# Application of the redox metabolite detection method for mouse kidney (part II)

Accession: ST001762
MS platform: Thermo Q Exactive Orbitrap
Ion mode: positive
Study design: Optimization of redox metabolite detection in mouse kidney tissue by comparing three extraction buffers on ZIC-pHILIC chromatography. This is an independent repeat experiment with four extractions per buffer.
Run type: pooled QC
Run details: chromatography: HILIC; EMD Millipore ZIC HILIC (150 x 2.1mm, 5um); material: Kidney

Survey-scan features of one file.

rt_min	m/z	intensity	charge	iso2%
2.89	257.077	1.1e5	-	-
2.89	684.203	7.6e4	-	-
2.89	86.060	6.9e4	-	-
2.89	156.138	6.8e4	-	-
2.89	366.075	6.1e4	-	-
2.89	185.201	6.1e4	-	-
2.89	157.122	6.0e4	-	-
2.91	89.060	1.6e5	-	-
2.91	223.092	1.1e5	-	-
2.91	205.086	6.6e4	-	-
2.91	227.066	6.4e4	-	-
2.91	132.102	5.1e4	-	-
2.91	157.133	4.9e4	-	-
2.94	180.065	3.4e5	-	-
2.94	928.831	1.2e5	-	-
2.94	412.321	9.7e4	-	-
2.94	849.773	9.5e4	-	-
2.94	600.520	8.5e4	-	-
2.94	436.160	6.5e4	-	-
2.94	123.040	4.8e4	-	-
2.96	228.048	1.4e5	-	-
2.96	127.087	5.5e4	-	-
2.96	813.617	5.3e4	-	-
2.99	159.029	8.5e4	-	-
2.99	192.069	6.1e4	-	-
3.01	206.066	4.5e5	-	-
3.01	118.086	2.6e5	-	-
3.01	298.096	2.2e5	-	-
3.01	204.069	8.9e4	-	-
3.01	130.966	6.6e4	-	-
3.01	245.222	6.2e4	-	-
3.01	282.221	5.9e4	-	-
3.01	225.123	5.4e4	-	-
3.01	324.217	5.3e4	-	-
3.04	127.112	2.2e5	-	-
3.04	492.405	1.6e5	-	-
3.04	234.077	1.3e5	-	-
3.04	245.149	1.1e5	-	-
3.04	178.131	7.7e4	-	-
3.04	173.165	7.4e4	-	-
3.04	169.097	6.6e4	-	-
3.04	338.181	6.6e4	-	-
3.04	417.021	6.3e4	-	-
3.04	275.105	6.1e4	-	-
3.04	394.352	6.0e4	-	-
3.04	248.112	4.6e4	-	-
3.06	366.212	3.1e5	1	-
3.06	432.123	3.0e5	1	-
3.06	904.831	2.1e5	-	-
3.06	573.492	9.1e4	-	-
3.06	824.769	7.9e4	-	-
3.06	144.102	7.9e4	-	-
3.06	217.191	7.8e4	-	-
3.06	417.040	7.3e4	-	-
3.06	256.175	6.7e4	-	-
3.06	308.953	6.5e4	-	-
3.06	254.175	5.8e4	-	-
3.09	233.914	2.7e5	-	-
3.09	149.013	2.6e5	-	-
3.09	235.913	2.3e5	-	-
3.09	874.785	2.3e5	-	-
3.09	903.820	1.8e5	-	-
3.09	146.165	1.8e5	-	-
3.09	103.955	1.7e5	-	-
3.09	878.815	1.5e5	-	-
3.09	415.042	1.3e5	-	-
3.09	121.966	1.3e5	-	-
3.09	151.012	1.2e5	-	-
3.09	166.097	9.5e4	-	-
3.09	105.954	8.7e4	-	-
3.09	354.285	8.7e4	-	-
3.09	190.050	8.4e4	-	-
3.09	906.843	8.3e4	-	-
3.09	330.227	7.3e4	-	-
3.09	188.128	6.8e4	-	-
3.09	611.185	6.6e4	-	-
3.09	127.075	5.6e4	-	-
3.09	376.060	5.5e4	-	-
3.09	473.320	5.3e4	-	-
3.11	155.081	4.1e5	-	-
3.11	477.950	3.5e5	-	-
3.11	304.299	2.4e5	1	21
3.11	268.960	2.3e5	-	-
3.11	284.934	1.4e5	-	-
3.11	240.106	1.4e5	-	-
3.11	416.373	1.2e5	-	-
3.11	304.212	1.0e5	-	-
3.11	400.116	8.5e4	-	-
3.11	176.055	7.8e4	-	-
3.11	248.185	7.6e4	-	-
3.11	143.154	5.8e4	-	-
3.11	142.123	5.7e4	-	-
3.11	81.618	5.0e4	-	-
3.11	546.464	4.6e4	-	-
3.14	431.130	2.2e5	-	-
3.14	253.191	2.0e5	-	-
3.14	167.107	1.0e5	-	-
3.14	120.056	7.4e4	-	-
3.14	505.982	6.0e4	-	-
3.16	572.488	2.3e5	-	-
3.16	128.953	2.1e5	-	-
3.16	170.118	1.1e5	-	-
3.16	851.788	9.4e4	-	-
3.16	238.020	8.5e4	-	-
3.16	90.055	8.0e4	-	-
3.16	479.946	7.2e4	-	-
3.16	89.107	7.1e4	-	-
3.16	252.997	6.1e4	-	-
3.16	169.170	5.7e4	-	-
3.19	205.064	3.4e5	-	-
3.19	517.429	2.5e5	-	-
3.19	449.366	9.5e4	-	-
3.19	358.980	9.2e4	-	-
3.19	180.159	6.1e4	-	-
3.19	136.105	5.8e4	-	-
3.19	358.234	5.6e4	-	-
3.19	185.165	4.6e4	-	-
3.21	79.041	1.2e5	-	-
3.21	478.953	9.4e4	-	-
3.21	664.462	5.1e4	-	-
3.24	80.049	9.6e4	-	-
3.24	252.159	9.0e4	-	-
3.24	932.859	7.5e4	-	-
3.24	244.190	6.3e4	-	-
3.24	238.199	6.0e4	-	-
3.24	438.093	5.5e4	-	-
3.26	464.373	2.8e5	-	-
3.26	902.816	2.7e5	-	-
3.26	125.059	2.2e5	-	-
3.26	203.139	1.9e5	-	-
3.26	206.048	1.9e5	-	-
3.26	154.050	1.9e5	-	-
3.26	262.165	1.6e5	-	-
3.26	930.848	1.5e5	-	-
3.26	268.175	1.5e5	-	-
3.26	905.835	1.4e5	-	-
3.26	97.991	1.3e5	-	-
3.26	136.039	1.2e5	-	-
3.26	120.066	1.1e5	-	-
3.26	131.016	7.9e4	-	-
3.26	123.041	6.4e4	-	-
3.26	204.087	6.4e4	-	-
3.26	312.362	5.7e4	-	-
3.26	175.048	5.0e4	-	-
3.26	212.164	4.9e4	-	-
3.28	130.086	2.8e5	-	-
3.28	146.081	2.5e5	-	-
3.28	302.196	2.1e5	-	-
3.28	244.154	1.6e5	-	-
3.28	178.053	9.8e4	-	-
3.28	124.097	8.9e4	-	-
3.28	204.123	6.9e4	-	-
3.28	107.070	5.6e4	-	-
3.31	154.097	8.2e4	-	-
3.31	307.223	7.9e4	-	-
3.31	150.058	6.9e4	-	-
3.31	494.897	6.1e4	-	-
3.31	252.109	5.8e4	-	-
3.31	794.722	5.0e4	-	-
3.31	236.112	4.8e4	-	-
3.33	472.916	3.2e5	-	-
3.33	170.092	2.5e5	-	-
3.33	188.092	2.1e5	-	-
3.33	161.092	1.9e5	-	-
3.33	931.851	1.4e5	-	-
3.33	502.041	1.3e5	-	-
3.33	251.090	1.3e5	-	-
3.33	322.295	8.2e4	-	-
3.33	268.202	8.0e4	-	-
3.33	238.089	5.6e4	-	-
3.33	123.117	4.9e4	-	-
3.33	140.082	4.7e4	-	-
3.36	488.889	1.4e5	-	-
3.36	220.137	5.9e4	-	-
3.36	157.134	5.2e4	-	-
3.38	233.092	4.0e5	1	-
3.38	141.066	9.9e4	-	-
3.38	185.165	5.8e4	-	-
3.41	278.150	4.1e5	-	-
3.41	178.122	2.5e5	-	-
3.41	269.095	1.6e5	-	-
3.41	428.189	1.4e5	-	-
3.41	144.065	1.3e5	-	-
3.41	263.102	1.2e5	-	-
3.41	227.147	8.6e4	-	-
3.41	900.857	7.1e4	-	-
3.43	451.265	4.1e5	1	-
3.43	74.098	9.5e4	-	-
3.43	472.175	8.2e4	-	-
3.43	130.065	7.8e4	-	-
3.43	308.160	6.7e4	-	-
3.43	250.086	6.5e4	-	-
3.43	317.215	6.0e4	-	-
3.43	281.149	5.7e4	-	-
3.43	926.815	4.7e4	-	-
3.46	171.185	1.2e5	-	-
3.46	878.877	1.1e5	1	-
3.46	116.071	1.0e5	-	-
3.46	449.969	9.9e4	-	-
3.46	229.154	8.8e4	-	-
